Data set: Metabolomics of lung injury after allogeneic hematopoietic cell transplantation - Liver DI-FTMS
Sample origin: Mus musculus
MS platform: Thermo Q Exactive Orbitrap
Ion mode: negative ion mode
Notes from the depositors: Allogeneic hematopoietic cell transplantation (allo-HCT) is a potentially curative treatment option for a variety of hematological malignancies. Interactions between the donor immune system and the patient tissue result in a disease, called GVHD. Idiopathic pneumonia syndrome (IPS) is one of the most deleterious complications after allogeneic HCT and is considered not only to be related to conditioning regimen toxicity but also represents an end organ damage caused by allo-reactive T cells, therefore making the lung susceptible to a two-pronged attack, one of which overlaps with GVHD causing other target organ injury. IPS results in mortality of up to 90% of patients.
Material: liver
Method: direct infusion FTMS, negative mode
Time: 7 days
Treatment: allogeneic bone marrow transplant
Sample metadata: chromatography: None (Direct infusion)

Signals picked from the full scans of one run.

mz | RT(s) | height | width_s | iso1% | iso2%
305.216 | 290 | 8.6e6 | 49 | - | -
202.079 | 290 | 6.1e6 | 65 | - | -
319.232 | 290 | 3.8e6 | 38 | - | -
216.082 | 290 | 7.7e5 | 65 | - | -
293.196 | 290 | 6.8e5 | 102 | - | -
886.847 | 290 | 2.4e5 | 323 | - | -
249.150 | 290 | 1.8e5 | 22 | - | -
1036.933 | 290 | 6.9e4 | 86 | - | -
824.578 | 290 | 6.9e4 | 108 | - | -
446.159 | 290 | 5.7e4 | 205 | - | -
747.519 | 290 | 5.3e4 | 38 | - | -
720.861 | 290 | 4.0e4 | 199 | - | -
306.215 | 290 | 3.8e4 | 59 | - | -
797.558 | 290 | 3.6e4 | 102 | - | -
886.555 | 295 | 5.1e5 | 70 | - | -
821.567 | 295 | 9.4e4 | 92 | - | -
771.520 | 295 | 8.0e4 | 65 | - | -
773.535 | 295 | 6.6e4 | 59 | - | -
724.484 | 295 | 3.4e4 | 75 | - | -
782.565 | 295 | 3.0e4 | 27 | - | -
845.567 | 300 | 9.7e4 | 81 | - | -
786.853 | 306 | 1.2e5 | 313 | - | -
801.562 | 306 | 8.9e4 | 54 | - | -
307.222 | 306 | 6.0e4 | 70 | - | -
1324.814 | 306 | 3.9e4 | 135 | - | -
851.586 | 306 | 3.4e4 | 22 | - | -
792.520 | 306 | 3.3e4 | 43 | - | -
794.549 | 306 | 3.1e4 | 70 | - | -
820.564 | 311 | 1.4e5 | 43 | - | -
1254.715 | 311 | 5.2e4 | 275 | - | -
918.837 | 311 | 3.5e4 | 108 | - | -
216.082 | 317 | 7.7e5 | 75 | - | -
1318.802 | 317 | 2.1e5 | 43 | 49 | -
795.543 | 317 | 1.6e5 | 108 | - | -
1585.796 | 317 | 9.2e4 | 81 | - | -
800.560 | 317 | 9.0e4 | 54 | - | -
173.442 | 317 | 8.6e4 | 38 | - | -
827.585 | 317 | 4.0e4 | 75 | - | -
1220.713 | 317 | 3.3e4 | 113 | - | -
1521.697 | 317 | 3.2e4 | 113 | - | -
